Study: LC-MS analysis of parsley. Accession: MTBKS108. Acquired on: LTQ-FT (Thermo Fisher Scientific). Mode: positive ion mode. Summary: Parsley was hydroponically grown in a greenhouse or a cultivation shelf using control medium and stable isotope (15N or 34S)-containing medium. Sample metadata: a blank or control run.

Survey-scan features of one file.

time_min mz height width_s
15.07 581.5786 6.5e3 45
15.07 649.9979 5.6e3 38
15.15 392.2872 5.8e3 117
15.15 198.1850 4.5e3 38
15.22 581.5880 6.9e3 14
15.22 526.2024 6.9e3 36
15.22 480.4439 5.2e3 38
15.34 304.2479 1.0e4 162
15.49 581.5563 5.9e3 18
15.49 649.9727 5.3e3 25
15.53 581.5668 7.5e3 32
15.53 649.9845 6.7e3 22
15.53 526.1785 6.2e3 34
15.53 613.8715 4.7e3 22
15.53 690.6076 4.6e3 22
15.56 526.1839 6.5e3 18
15.56 736.6432 5.0e3 25
15.56 480.4291 5.0e3 52
15.56 613.8780 4.8e3 16
15.64 287.2214 6.3e3 22
15.71 249.2058 7.3e3 22
15.71 650.0000 6.2e3 22
15.71 613.8894 5.2e3 34
15.75 581.5781 7.4e3 31
15.75 526.1913 6.6e3 29
15.75 480.4365 5.1e3 31
15.75 1104.9776 4.3e3 36
15.82 581.5932 5.7e3 14
15.82 650.0112 5.0e3 18
15.82 526.2070 4.7e3 27
15.90 266.2324 6.7e3 40
15.90 736.6637 4.8e3 34
15.90 1381.2020 4.8e3 31
15.90 690.6225 4.7e3 29
15.94 581.5538 6.6e3 9
15.94 526.1719 6.3e3 11
15.94 649.9692 6.0e3 16
16.01 249.2058 7.0e3 20
16.05 172.1689 5.5e3 27
16.20 581.6031 8.4e3 31
16.20 526.2132 7.1e3 20
16.20 480.4558 5.7e3 18
16.20 613.9058 5.6e3 22
16.20 736.6838 5.1e3 20
16.20 552.5251 4.7e3 16
16.24 581.6099 5.9e3 11
16.24 613.9167 4.7e3 29
16.27 526.1970 8.2e3 22
16.27 650.0077 7.1e3 20
16.27 480.4437 5.7e3 20
16.27 172.1691 5.4e3 25
16.27 294.2635 4.4e3 34
16.35 480.4499 5.5e3 27
16.39 650.0302 6.5e3 16
16.42 232.9799 5.6e3 11
16.42 274.0064 4.5e3 9
16.46 581.5812 7.1e3 11
16.46 650.0002 6.4e3 11
16.46 613.8897 5.4e3 16
16.46 480.4384 4.8e3 18
16.53 249.2058 7.6e3 42
16.53 287.2214 7.1e3 18
16.53 690.6317 5.3e3 85
16.57 650.0275 6.1e3 9
16.65 526.2040 6.8e3 47
16.65 613.8976 5.6e3 78
16.72 736.6785 5.4e3 34
16.76 581.5893 7.8e3 22
16.76 650.0128 7.3e3 45
16.76 1381.2206 5.4e3 40
16.79 480.4396 5.1e3 40
16.83 581.5763 6.7e3 16
16.83 649.9961 6.2e3 45
16.83 526.1890 5.9e3 20
16.87 581.6069 8.4e3 13
16.87 526.2175 7.6e3 13
16.87 613.9169 6.2e3 16
16.94 249.2059 7.0e3 33
16.98 172.1692 6.5e3 51
17.02 581.5941 7.5e3 38
17.02 650.0164 6.2e3 20
17.02 613.9058 4.7e3 9
17.02 392.2871 4.4e3 34
17.09 650.0075 7.0e3 40
17.09 266.2324 6.4e3 83
17.13 650.0371 6.2e3 11
17.13 480.4688 5.1e3 13
17.13 736.7062 4.8e3 13
17.17 581.5847 7.6e3 27
17.17 613.8868 4.8e3 36
17.20 249.2058 6.6e3 20
17.20 172.1693 5.8e3 47
17.24 581.5708 6.1e3 13
17.24 649.9852 5.5e3 18
17.24 613.8775 4.3e3 9
17.28 526.1833 5.9e3 16
17.28 690.6241 4.4e3 18
17.35 480.4449 5.8e3 38
17.46 581.5968 7.7e3 22
17.50 650.0201 6.9e3 18
17.50 526.2086 6.8e3 18
17.50 480.4524 5.5e3 18
17.50 613.9082 5.3e3 20
17.50 736.6869 4.9e3 18
17.50 690.6442 4.7e3 11
17.58 650.0321 4.3e3 20
17.61 172.1691 6.2e3 51
17.65 249.2057 6.9e3 25
17.65 480.4447 4.9e3 22
17.65 736.6697 4.9e3 18
17.80 526.1832 6.0e3 16
17.87 304.2479 6.8e3 60
17.87 266.2324 5.9e3 11
17.91 1381.2400 5.1e3 22
17.91 581.6048 4.5e3 11
17.99 581.5772 7.3e3 18
17.99 613.8859 5.1e3 13
17.99 736.6577 4.8e3 25
17.99 690.6173 4.2e3 40
18.02 649.9956 6.8e3 13
18.02 526.1897 6.6e3 11
18.02 480.4353 4.9e3 11
18.10 249.2058 6.8e3 25
18.13 526.2121 4.5e3 20
18.17 650.0303 4.7e3 29
18.21 480.4461 5.6e3 31
18.25 581.5945 5.9e3 22
18.32 172.1694 5.7e3 67
18.36 249.2057 7.3e3 25
18.36 581.5654 7.2e3 13
18.39 581.5865 7.9e3 9
18.39 613.8989 5.7e3 29
18.43 613.8772 5.5e3 25
18.43 736.6461 5.2e3 25
18.43 736.6660 5.0e3 18
18.47 581.5699 7.4e3 13
18.47 526.1814 6.1e3 13
18.51 526.1940 7.0e3 20
18.51 613.8874 5.6e3 20
18.51 480.4377 4.7e3 13
18.54 581.5790 7.1e3 16
18.58 526.1883 4.5e3 18
18.65 249.2058 7.2e3 16
18.69 392.2871 5.8e3 245
18.77 1381.2359 5.1e3 27
18.91 436.3416 9.5e3 80
18.91 266.2323 7.2e3 74
18.95 581.6053 8.6e3 25
18.95 650.0270 7.3e3 7
18.95 249.2058 6.9e3 27
18.95 480.4599 5.8e3 11
19.03 649.9981 5.2e3 16
19.06 172.1692 6.4e3 33
19.06 613.9058 5.3e3 22
19.10 1105.0114 4.6e3 22
19.14 287.2215 6.8e3 141
19.17 581.5875 8.6e3 20
19.17 304.2479 6.9e3 162
19.17 613.8949 6.1e3 11
19.25 249.2059 7.3e3 47
19.25 172.1690 6.6e3 16
19.28 736.7058 4.5e3 20
19.32 581.6219 6.6e3 11
19.32 650.0471 5.9e3 22
19.32 526.2345 5.0e3 7
19.32 613.9331 4.3e3 27
19.36 581.6270 6.0e3 9
19.36 266.2323 5.6e3 47
19.40 613.9016 4.7e3 16
19.43 287.2214 6.5e3 27
19.47 172.1692 7.0e3 69
19.47 581.5997 6.9e3 13
19.54 650.0301 9.6e3 13
19.54 526.2183 9.4e3 24
19.54 1381.2581 6.8e3 27
19.58 613.9181 6.9e3 15
19.58 287.2214 6.4e3 27
19.58 736.6937 6.0e3 20
19.58 690.6549 5.6e3 29
19.62 581.6283 7.7e3 18
19.62 526.2370 7.2e3 9
19.65 1105.0229 4.5e3 27
19.76 690.6305 5.7e3 37
19.80 736.6824 5.7e3 13
19.99 650.0057 8.4e3 37
19.99 736.6709 6.3e3 35
19.99 526.1918 5.3e3 16
19.99 581.5741 5.0e3 24
19.99 480.4350 4.3e3 24
20.02 526.1960 7.4e3 26
20.02 1104.9828 5.0e3 22
20.02 552.5058 4.5e3 33
20.06 526.2285 5.7e3 15
20.10 581.5824 8.7e3 24
20.10 613.8920 5.8e3 26
20.10 480.4410 5.5e3 29
20.17 581.5897 8.7e3 15
20.17 650.0086 7.8e3 13
20.17 172.1693 7.5e3 51
20.17 1381.2111 5.5e3 20
20.21 232.9800 4.4e3 15
20.24 480.4477 6.4e3 20
20.24 690.6349 5.9e3 15
20.28 526.2031 7.8e3 24
20.28 1381.2466 5.9e3 15
20.32 535.3477 8.1e3 140
20.32 172.1691 7.5e3 64
20.32 480.4612 5.9e3 11
20.35 581.6037 8.9e3 13
20.35 526.2132 7.7e3 11
20.42 287.2214 7.1e3 44
20.46 649.9976 6.6e3 11
20.46 736.6600 4.8e3 7
20.46 690.6204 4.5e3 7
20.50 526.1941 5.9e3 9
20.54 249.2059 7.5e3 71
20.57 526.2099 7.6e3 11
20.57 480.4553 6.2e3 24
20.61 266.2324 6.0e3 69
20.72 526.2175 7.6e3 11
20.72 650.0295 7.4e3 18
20.72 480.4607 5.9e3 16
20.72 613.9195 5.4e3 16
20.72 552.5282 4.6e3 18
20.72 1105.0280 4.6e3 16
20.83 581.6137 8.2e3 13
20.83 526.2256 6.8e3 16
20.83 650.0391 6.8e3 16
20.83 480.4663 5.2e3 18
20.83 552.5352 4.7e3 16
20.83 232.9800 4.2e3 47
20.87 581.6260 6.2e3 11
20.87 650.0523 5.8e3 9
20.87 526.2339 5.3e3 9
20.87 613.9387 4.2e3 11
20.91 736.6979 5.1e3 18
21.06 581.5820 8.4e3 23
21.06 526.1949 7.6e3 34
21.06 304.2479 7.2e3 74
21.06 172.1692 6.3e3 107
21.06 613.8862 5.8e3 16
21.06 552.4994 4.7e3 16
21.09 1104.9919 4.2e3 50
21.14 581.5899 8.1e3 43
21.14 650.0096 7.6e3 16
21.14 526.2014 7.6e3 36
21.14 287.2214 6.9e3 118
21.14 613.8981 5.5e3 16
21.14 480.4452 5.4e3 21
21.14 690.6341 4.6e3 41
21.14 552.5099 4.4e3 16
21.22 526.1882 6.7e3 11
21.33 249.2058 7.4e3 31
21.33 581.6117 7.1e3 13
21.33 526.2208 6.7e3 13
21.33 480.4620 5.1e3 13
21.33 613.9220 5.0e3 7
21.33 690.6510 4.6e3 18
21.40 172.1688 4.2e3 18
21.44 526.1891 4.9e3 20
21.48 650.0084 7.3e3 18
21.48 266.2324 6.5e3 130
21.48 736.6754 5.0e3 39
21.55 480.4537 4.8e3 31
21.62 581.6003 8.0e3 29
21.62 650.0218 7.1e3 31
21.62 526.2106 6.7e3 31
21.62 613.9097 6.0e3 13
21.62 736.6887 4.8e3 27
21.62 552.5206 4.2e3 31
21.66 649.9939 5.4e3 20
21.74 526.2265 4.6e3 20
21.77 650.0348 5.7e3 11
21.77 581.6188 5.2e3 13
21.77 480.4678 5.2e3 13
21.88 613.9081 6.1e3 11
21.88 480.4587 5.5e3 20
21.88 552.5189 4.7e3 29
21.92 526.2083 8.0e3 22
21.92 480.4520 6.2e3 13
21.96 249.2059 7.1e3 44
21.99 304.2480 6.0e3 13
21.99 650.0119 5.5e3 16
21.99 526.2009 5.0e3 27
21.99 392.2872 4.6e3 78
22.03 581.6052 9.7e3 27
22.03 650.0272 8.8e3 18
22.03 613.9150 6.4e3 13
22.03 736.6946 6.0e3 13
22.03 552.5242 5.2e3 29
22.07 172.1694 6.1e3 51
22.07 1381.2559 5.9e3 31
22.18 563.8358 7.7e3 303
22.18 751.7751 5.1e3 11
22.18 650.0367 4.9e3 18
22.18 674.4843 4.8e3 49
22.22 581.6243 8.3e3 24
22.22 650.0471 7.4e3 27
22.22 480.4738 6.0e3 31
22.22 442.0379 4.3e3 16
22.29 480.4555 6.1e3 11
22.33 581.5966 8.9e3 24
22.33 526.2112 8.5e3 16
22.33 613.9040 5.8e3 40
22.36 650.0169 8.2e3 22
22.36 736.6831 6.0e3 24
22.40 172.1691 7.1e3 31
22.40 526.2349 6.3e3 20
22.40 613.9341 4.5e3 11
22.47 232.9801 4.5e3 40
22.55 526.2177 7.0e3 16
22.58 649.9922 4.7e3 22
22.62 581.6056 7.7e3 22
22.62 172.1693 5.5e3 49
22.62 613.9158 5.5e3 22
22.66 172.1695 4.7e3 16
22.70 249.2059 6.2e3 20
22.70 287.2214 6.1e3 13
22.73 581.6101 8.0e3 20
22.73 650.0309 7.0e3 22
22.73 526.2240 6.2e3 20
22.73 736.7022 5.5e3 29
22.73 480.4656 5.3e3 29
22.73 613.9239 5.2e3 20
22.84 581.5886 7.0e3 18
22.84 249.2056 6.5e3 15
22.84 1381.2225 5.1e3 13
22.84 294.2635 4.9e3 20
22.92 480.4560 5.9e3 22
22.99 526.2072 8.1e3 69
22.99 480.4493 6.0e3 67
22.99 1381.2452 5.7e3 16
23.03 552.5204 4.6e3 20
23.10 526.2162 6.7e3 22
23.10 172.1691 5.8e3 31
23.14 249.2058 6.8e3 22
23.18 266.2324 5.3e3 29
23.18 274.0064 4.8e3 29
23.21 581.5674 6.1e3 13
23.21 526.1806 5.9e3 20
23.21 392.2871 4.8e3 38
23.25 581.5865 7.9e3 29
23.25 1104.9942 4.3e3 42
23.29 287.2215 6.5e3 42
23.32 249.2057 7.1e3 16
23.36 304.2479 7.6e3 75
23.40 480.4436 5.8e3 24
23.40 690.6278 5.0e3 27
23.44 650.0058 7.6e3 33
23.44 526.1935 6.8e3 13
23.44 552.5081 4.5e3 27
23.51 172.1692 5.8e3 58
23.62 480.4432 5.2e3 11
23.66 736.6769 5.6e3 25
23.66 613.9044 5.4e3 42
23.66 690.6363 5.3e3 22
23.66 172.1696 4.7e3 54
23.66 172.1689 4.4e3 16
23.69 266.2323 5.6e3 16
23.73 287.2214 6.3e3 27
23.77 581.6077 8.1e3 38
23.77 526.2176 6.9e3 25
23.77 480.4615 5.4e3 33
23.77 690.6518 4.6e3 25
23.81 650.0341 6.6e3 27
23.81 613.9174 5.8e3 18
23.81 736.7011 5.1e3 22
23.81 552.5270 4.3e3 22
23.88 613.9089 5.0e3 20
23.92 249.2059 7.7e3 54
23.92 581.6174 5.7e3 20
23.96 324.2067 1.0e4 58
23.96 736.6915 5.5e3 29
23.96 526.2263 4.7e3 20
24.03 172.1690 4.8e3 9
24.18 480.4389 5.1e3 13
24.25 613.8938 5.2e3 27
24.33 552.5158 4.4e3 29
24.40 581.5580 6.9e3 18
24.40 526.1767 6.7e3 11
24.40 649.9728 6.5e3 18
24.40 480.4232 4.7e3 22
24.44 249.2059 6.2e3 13
24.44 266.2323 6.2e3 18
24.44 172.1690 5.6e3 51
24.44 552.5022 4.6e3 85
24.51 613.8801 5.7e3 13
24.51 526.1670 4.8e3 16
24.55 649.9870 6.6e3 27
24.55 690.6117 4.7e3 31
24.59 287.2214 6.6e3 65
24.59 274.0064 5.1e3 22
24.59 526.1514 4.9e3 9
24.63 249.2058 7.1e3 9
24.66 526.1849 6.2e3 33
24.70 581.5703 7.0e3 34
24.70 232.9800 5.2e3 60
24.70 1104.9668 4.4e3 49
24.77 581.5787 7.7e3 18
24.77 650.0008 7.2e3 92
